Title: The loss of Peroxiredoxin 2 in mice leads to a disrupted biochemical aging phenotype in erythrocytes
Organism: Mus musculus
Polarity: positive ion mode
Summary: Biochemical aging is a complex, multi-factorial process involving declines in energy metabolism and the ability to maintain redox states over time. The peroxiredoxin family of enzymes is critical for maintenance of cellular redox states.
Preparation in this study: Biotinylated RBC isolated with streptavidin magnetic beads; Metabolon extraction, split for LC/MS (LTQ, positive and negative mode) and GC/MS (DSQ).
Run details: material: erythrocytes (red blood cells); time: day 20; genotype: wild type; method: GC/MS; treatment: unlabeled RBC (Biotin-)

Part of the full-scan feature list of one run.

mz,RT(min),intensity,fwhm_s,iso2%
70.2,10.17,7.8e4,1,-
158.0,10.17,7.6e4,1,-
191.3,10.18,7.0e4,1,-
74.7,10.20,1.2e5,2,-
72.3,10.20,9.9e4,2,-
96.0,10.22,7.3e4,2,-
77.0,10.22,1.0e5,6,-
146.5,10.24,1.5e5,3,-
206.3,10.25,1.1e5,3,-
192.3,10.25,7.0e4,3,-
218.2,10.25,1.7e5,3,-
72.3,10.25,1.1e5,2,-
205.4,10.25,1.0e5,1,-
219.2,10.25,7.2e4,2,-
191.1,10.25,1.3e5,3,-
148.2,10.25,1.1e5,2,-
149.0,10.25,8.2e4,1,-
216.3,10.25,7.4e4,2,-
204.8,10.26,7.8e4,2,-
74.2,10.28,8.2e4,4,-
204.3,10.28,1.2e5,2,-
132.3,10.28,6.6e4,1,-
131.2,10.29,6.5e4,2,-
209.1,10.30,9.4e4,3,-
206.6,10.30,1.0e5,2,-
221.2,10.30,7.0e4,2,-
86.1,10.31,9.1e4,2,-
217.4,10.33,9.4e4,1,-
77.1,10.33,9.1e4,4,-
132.9,10.33,6.8e4,2,-
117.0,10.34,1.9e5,1,-
285.3,10.34,1.3e5,2,-
72.2,10.34,1.1e5,2,-
191.1,10.34,8.0e4,5,-
129.1,10.34,7.8e4,2,-
131.1,10.34,7.0e4,1,-
75.1,10.34,2.3e5,2,-
146.5,10.34,1.1e5,3,-
74.1,10.34,7.8e4,2,-
192.9,10.35,6.8e4,2,-
132.8,10.37,8.0e4,3,-
281.1,10.38,8.6e4,2,-
327.1,10.41,1.8e5,2,-
206.2,10.41,1.1e5,1,-
328.1,10.41,9.7e4,1,-
405.1,10.42,1.8e5,2,26
155.9,10.42,9.8e4,2,-
326.5,10.42,8.5e4,1,-
156.4,10.42,7.8e4,2,-
74.3,10.43,9.0e4,3,-
281.2,10.43,9.0e4,3,-
205.5,10.43,7.9e4,2,-
146.5,10.44,9.8e4,2,-
149.2,10.45,7.2e4,2,-
69.1,10.45,7.0e4,4,-
149.1,10.45,1.0e5,2,-
264.3,10.46,1.2e5,1,-
148.1,10.47,1.2e5,1,-
206.4,10.49,1.2e5,2,-
204.2,10.50,9.7e4,2,-
205.5,10.50,7.6e4,1,-
208.1,10.50,1.4e5,5,-
132.9,10.51,8.3e4,3,-
428.1,10.51,9.8e4,2,-
100.1,10.51,8.4e4,2,-
188.2,10.52,2.8e5,1,-
518.4,10.52,1.2e5,2,-
72.0,10.52,1.2e5,3,-
217.2,10.52,1.3e5,1,-
189.2,10.53,7.6e4,2,-
133.2,10.56,2.7e5,1,10
201.2,10.56,2.4e5,2,-
116.4,10.56,2.1e5,1,-
305.2,10.56,2.0e5,1,17
291.2,10.56,1.7e5,1,-
71.0,10.56,1.2e5,2,-
317.2,10.56,1.1e5,1,-
130.5,10.56,1.0e5,1,-
59.1,10.56,1.0e5,2,-
221.2,10.56,9.1e4,1,-
215.0,10.56,7.6e4,1,-
103.1,10.57,2.9e5,1,-
201.9,10.57,2.7e5,1,-
146.1,10.57,2.3e5,2,-
188.2,10.57,2.0e5,2,-
243.2,10.57,1.9e5,1,-
231.1,10.57,1.7e5,1,-
145.3,10.57,1.1e5,2,-
127.1,10.57,8.0e4,1,-
177.2,10.57,8.0e4,1,-
232.2,10.57,7.8e4,1,-
200.3,10.57,7.6e4,2,-
118.1,10.57,7.0e4,1,-
209.1,10.57,6.9e4,3,-
215.7,10.57,1.3e5,1,-
128.3,10.57,1.1e5,2,-
76.3,10.60,6.9e4,3,-
98.2,10.60,6.6e4,2,-
204.6,10.60,7.9e4,3,-
57.1,10.61,3.0e5,1,-
133.2,10.61,2.7e5,1,-
55.2,10.61,2.4e5,1,-
103.1,10.61,1.3e5,1,-
117.1,10.61,1.3e5,1,-
132.4,10.61,1.1e5,2,-
71.1,10.61,2.3e5,1,-
104.1,10.61,1.5e5,2,-
78.2,10.61,1.3e5,2,-
77.1,10.61,1.2e5,2,-
119.2,10.61,1.2e5,1,-
65.1,10.61,1.2e5,1,-
56.2,10.61,1.1e5,2,-
106.0,10.61,1.0e5,1,-
79.1,10.61,1.0e5,1,-
134.1,10.61,1.0e5,1,-
89.1,10.61,9.3e4,2,-
70.1,10.61,8.3e4,2,-
120.1,10.61,6.6e4,1,-
69.1,10.62,1.0e5,2,-
149.1,10.63,8.1e4,3,-
72.3,10.65,2.8e5,2,-
206.2,10.65,1.3e5,1,-
188.3,10.65,8.4e4,2,-
203.1,10.65,8.2e4,2,-
102.9,10.65,7.2e4,2,-
189.2,10.65,3.0e5,1,-
205.2,10.65,1.8e5,1,-
217.2,10.65,1.7e5,2,-
146.2,10.65,1.4e5,1,-
128.9,10.65,1.1e5,1,-
117.0,10.65,9.3e4,2,-
116.1,10.65,9.1e4,2,-
157.1,10.65,7.3e4,2,-
74.2,10.65,1.3e5,2,-
57.1,10.65,7.0e4,2,-
209.2,10.66,7.6e4,5,-
206.2,10.68,8.4e4,1,-
146.7,10.68,2.1e5,1,-
205.6,10.68,8.8e4,1,-
206.6,10.70,1.3e5,2,-
190.4,10.72,6.7e4,1,-
86.7,10.73,8.5e4,2,-
316.0,10.74,2.1e5,2,-
127.4,10.74,1.4e5,2,-
202.2,10.74,1.3e5,1,-
99.6,10.74,1.3e5,1,-
320.2,10.74,1.2e5,2,-
57.1,10.74,1.1e5,2,-
169.4,10.74,1.0e5,1,-
172.0,10.74,9.8e4,2,-
434.4,10.74,9.6e4,1,-
215.2,10.74,9.3e4,2,-
58.0,10.74,7.9e4,2,-
141.7,10.74,7.2e4,2,-
314.8,10.74,6.9e4,2,-
86.1,10.74,3.2e5,1,-
131.1,10.74,3.0e5,1,-
157.1,10.74,2.9e5,1,-
155.1,10.74,2.9e5,1,-
130.1,10.74,2.8e5,1,-
59.1,10.74,2.7e5,1,-
228.3,10.74,2.5e5,1,-
114.1,10.74,2.3e5,1,-
88.1,10.74,2.3e5,1,9
218.2,10.74,2.2e5,1,-
231.1,10.74,2.2e5,1,-
154.1,10.74,2.2e5,2,-
146.2,10.74,2.1e5,1,-
133.1,10.74,2.0e5,1,-
115.1,10.74,2.0e5,1,-
112.1,10.74,1.7e5,1,-
129.1,10.74,1.6e5,1,-
148.1,10.74,1.5e5,1,-
102.1,10.74,1.3e5,1,-
117.1,10.74,1.3e5,2,-
214.2,10.74,1.2e5,1,-
227.3,10.74,1.1e5,1,-
126.2,10.74,1.1e5,2,-
71.1,10.74,1.0e5,1,-
55.1,10.74,1.0e5,1,-
186.3,10.74,1.0e5,2,-
132.2,10.74,9.8e4,1,-
142.3,10.74,9.6e4,1,-
160.3,10.74,9.3e4,1,26
82.1,10.74,9.1e4,1,-
140.2,10.74,8.8e4,1,-
216.2,10.74,8.4e4,1,-
204.3,10.74,8.3e4,1,-
199.4,10.74,8.2e4,2,-
152.1,10.74,8.0e4,1,-
314.1,10.74,7.8e4,2,-
69.0,10.74,7.6e4,2,-
84.2,10.74,7.5e4,1,-
213.2,10.74,7.2e4,1,-
219.2,10.74,6.8e4,2,-
101.2,10.74,6.8e4,1,-
68.4,10.74,6.6e4,2,-
145.5,10.74,6.6e4,1,-
103.1,10.74,6.5e4,1,-
153.2,10.74,6.4e4,1,-
72.0,10.75,2.2e5,2,-
191.2,10.75,1.3e5,2,-
87.3,10.75,1.0e5,2,-
209.2,10.75,8.5e4,3,-
171.2,10.75,7.1e4,2,-
217.2,10.75,7.4e4,3,-
205.3,10.77,7.3e4,2,-
191.2,10.78,2.5e5,1,30
204.1,10.78,8.0e4,1,-
103.1,10.78,7.4e4,1,-
221.2,10.78,7.0e4,2,-
283.2,10.79,7.5e4,1,-
133.1,10.79,7.2e4,2,-
96.4,10.79,9.1e4,1,-
117.1,10.80,1.4e5,1,-
243.2,10.80,7.9e4,1,-
129.4,10.80,7.1e4,1,-
206.3,10.80,1.1e5,5,-
72.2,10.80,7.9e4,5,-
66.2,10.82,7.3e4,1,-
218.2,10.83,1.1e5,1,-
77.2,10.87,6.7e4,4,-
117.0,10.89,7.2e4,2,-
207.8,10.90,8.8e4,3,-
72.6,10.91,1.1e5,2,-
221.1,10.94,7.1e4,1,-
299.3,10.95,8.4e4,1,-
281.1,10.95,8.4e4,2,-
149.1,10.97,2.2e5,1,-
305.2,11.00,3.3e5,1,-
215.4,11.00,2.8e5,1,-
231.2,11.00,2.5e5,1,-
208.1,11.00,1.9e5,3,-
177.1,11.00,1.2e5,2,-
230.2,11.00,1.2e5,1,-
169.2,11.00,1.1e5,1,-
77.1,11.00,1.1e5,3,-
132.1,11.00,1.1e5,1,-
89.2,11.00,9.5e4,1,-
115.2,11.00,9.5e4,2,-
345.1,11.00,9.0e4,1,-
292.1,11.00,8.8e4,2,-
435.3,11.00,8.5e4,1,-
333.3,11.00,7.4e4,2,-
293.3,11.00,7.0e4,2,-
146.0,11.00,2.5e5,1,-
130.1,11.00,2.4e5,1,-
71.1,11.00,2.0e5,1,-
306.2,11.00,2.0e5,2,-
59.1,11.00,2.0e5,1,-
243.2,11.00,1.7e5,1,-
221.1,11.00,1.7e5,2,-
216.0,11.00,1.7e5,2,-
145.3,11.00,1.6e5,1,-
143.3,11.00,1.6e5,2,-
319.3,11.00,1.5e5,1,-
102.2,11.00,1.4e5,1,-
144.4,11.00,1.3e5,2,-
199.7,11.00,1.2e5,1,-
101.0,11.00,1.2e5,1,-
156.9,11.00,1.2e5,2,-
214.5,11.00,1.1e5,2,-
317.3,11.00,1.1e5,1,-
198.5,11.00,1.1e5,1,-
186.4,11.00,1.0e5,2,-
209.1,11.00,1.0e5,8,-
104.0,11.00,9.1e4,1,-
55.2,11.00,9.1e4,1,-
232.2,11.00,9.0e4,2,-
265.2,11.00,9.0e4,1,-
69.1,11.00,9.0e4,2,-
318.2,11.00,7.9e4,1,-
257.2,11.00,7.7e4,2,-
320.2,11.00,6.8e4,1,-
113.1,11.00,6.7e4,1,-
163.0,11.00,6.5e4,1,-
116.0,11.00,2.1e5,2,-
229.3,11.00,8.4e4,2,-
271.3,11.00,8.2e4,2,-
188.1,11.00,7.0e4,2,-
86.1,11.05,9.3e4,1,-
189.2,11.05,9.5e4,2,-
191.2,11.05,1.4e5,2,-
205.3,11.05,1.3e5,1,-
333.2,11.05,7.4e4,1,-
206.7,11.07,2.5e5,1,-
281.1,11.07,1.0e5,13,-
117.0,11.09,7.7e4,1,-
133.0,11.09,7.1e4,3,-
206.2,11.09,6.9e4,1,-
221.1,11.10,1.1e5,2,-
134.6,11.12,7.9e4,2,-
148.1,11.12,8.3e4,1,-
96.0,11.12,8.2e4,3,-
217.1,11.12,7.4e4,2,-
133.1,11.14,9.0e4,3,-
206.3,11.14,6.6e4,2,-
74.6,11.16,7.1e4,2,-
281.4,11.17,8.1e4,1,-
74.1,11.18,8.1e4,2,-
133.3,11.19,7.1e4,1,-
146.0,11.20,6.5e4,2,-
133.1,11.20,6.5e4,6,-
191.1,11.22,9.5e4,3,-
77.3,11.22,6.6e4,3,-
69.0,11.23,8.7e4,2,-
149.2,11.23,6.5e4,2,-
191.2,11.24,7.9e4,1,-
72.5,11.24,7.5e4,1,-
320.0,11.26,1.3e5,1,-
321.1,11.27,7.6e4,1,-
72.4,11.27,1.3e5,2,-
191.2,11.27,1.1e5,3,-
86.0,11.31,8.4e4,2,-
209.0,11.31,1.3e5,1,-
206.5,11.32,1.5e5,2,-
281.1,11.34,8.8e4,4,-
312.6,11.36,2.6e5,2,-
133.1,11.36,1.4e5,1,-
98.2,11.36,8.3e4,1,-
71.5,11.36,8.1e4,2,-
185.3,11.36,7.8e4,1,-
59.1,11.36,7.7e4,1,-
68.3,11.36,7.5e4,1,-
143.0,11.36,7.4e4,2,-
131.1,11.36,2.7e5,1,-
57.1,11.36,2.2e5,1,-
69.1,11.36,2.1e5,2,-
72.2,11.36,2.0e5,1,-
201.2,11.36,1.4e5,1,-
130.1,11.36,1.4e5,1,-
95.2,11.36,1.3e5,1,-
128.3,11.36,1.1e5,1,-
56.1,11.36,1.1e5,2,-
97.2,11.36,1.1e5,1,-
269.3,11.36,1.1e5,1,17
83.2,11.36,1.1e5,1,-
146.3,11.36,1.1e5,3,-
148.1,11.36,1.0e5,3,-
61.1,11.36,8.7e4,2,-
71.2,11.36,8.4e4,1,-
144.4,11.36,8.1e4,2,-
187.2,11.36,7.6e4,1,-
81.0,11.36,7.0e4,2,-
134.1,11.36,6.7e4,2,-
116.1,11.37,2.7e5,1,-
67.1,11.37,1.1e5,1,-
206.0,11.37,6.6e4,2,-
191.0,11.39,1.3e5,2,-
96.2,11.40,6.8e4,1,-
205.2,11.41,7.2e4,1,-
204.2,11.41,2.2e5,1,-
217.3,11.41,7.9e4,1,-
191.0,11.46,1.4e5,2,-
209.1,11.46,8.7e4,3,-
221.1,11.46,1.1e5,1,23
72.2,11.50,8.7e4,1,-
74.3,11.52,7.3e4,1,-
299.1,11.52,7.2e4,2,-
281.1,11.53,1.4e5,2,-
291.3,11.54,9.0e4,2,-
193.1,11.54,7.1e4,1,-
191.2,11.55,2.9e5,2,-
204.2,11.55,2.2e5,1,-
72.5,11.55,1.7e5,3,-
265.1,11.55,1.3e5,1,27
319.3,11.55,1.3e5,1,-
103.1,11.55,1.3e5,2,-
133.1,11.55,1.1e5,2,-
192.1,11.55,9.5e4,1,-
96.1,11.55,8.3e4,2,-
304.2,11.55,7.8e4,1,-
205.9,11.55,7.6e4,2,-
74.0,11.56,1.3e5,2,-
189.2,11.58,3.0e5,1,-
319.2,11.58,2.6e5,1,-
321.1,11.58,2.4e5,1,-
221.3,11.58,1.9e5,1,-
190.3,11.58,1.8e5,1,-
217.2,11.58,1.6e5,1,-
188.3,11.58,1.5e5,1,-
129.0,11.58,1.3e5,2,-
202.8,11.58,1.2e5,1,-
117.1,11.58,1.1e5,2,-
222.2,11.58,9.5e4,1,-
145.5,11.58,7.9e4,1,-
306.5,11.58,6.7e4,2,-
203.6,11.59,1.4e5,2,-
72.1,11.59,1.2e5,2,-
146.1,11.59,1.1e5,2,-
133.0,11.59,1.0e5,2,-
220.7,11.59,1.0e5,2,-
103.2,11.59,1.0e5,1,-
144.9,11.59,6.8e4,1,-
263.2,11.59,6.8e4,1,-
131.1,11.59,8.1e4,2,-
96.0,11.60,6.5e4,3,-
55.1,11.62,3.0e5,1,-
78.0,11.62,1.8e5,1,-
70.0,11.62,1.7e5,1,-
